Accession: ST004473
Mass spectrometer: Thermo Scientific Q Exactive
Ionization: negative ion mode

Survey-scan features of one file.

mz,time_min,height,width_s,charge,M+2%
227.794,12.72,1.8e5,4,-,-
216.830,12.72,4.9e5,14,-,-
214.833,12.74,1.3e6,13,-,-
140.963,12.74,2.1e5,6,-,-
125.854,12.74,1.8e5,6,-,-
132.030,12.76,1.9e5,6,-,-
175.036,12.77,3.5e5,7,-,-
193.065,12.77,2.6e5,7,-,-
403.555,12.78,1.4e6,11,-,-
250.031,12.78,3.5e5,16,-,-
126.905,12.78,2.9e5,4,-,-
231.023,12.78,4.3e5,11,-,-
136.024,12.78,4.0e5,9,-,-
88.040,12.78,3.2e5,19,-,-
337.063,12.79,2.0e5,6,-,-
129.039,12.79,1.7e5,10,-,-
168.028,12.79,1.3e6,11,1,-
315.081,12.79,4.4e5,7,1,-
165.019,12.79,2.5e5,52,-,-
228.049,12.80,6.8e5,10,1,-
404.057,12.80,4.1e5,11,2,-
261.987,12.80,2.4e5,9,-,-
808.118,12.80,2.2e5,10,1,-
245.971,12.80,2.2e5,10,-,-
305.904,12.80,2.0e5,5,-,-
209.041,12.80,1.9e5,10,-,-
136.863,12.81,8.6e5,1,-,-
135.895,12.81,8.2e5,1,-,-
98.967,12.81,7.2e5,2,-,-
221.053,12.81,3.2e5,1,-,-
137.892,12.81,2.7e5,1,-,-
204.004,12.81,2.1e5,2,-,-
147.043,12.81,1.8e5,9,-,-
288.120,12.82,1.4e6,9,1,-
126.905,12.82,3.6e5,8,-,-
123.858,12.83,1.8e5,4,-,-
133.062,12.84,3.5e5,3,-,-
475.111,12.85,2.2e5,9,-,-
164.039,12.85,1.3e6,8,-,-
361.996,12.85,2.4e5,13,-,-
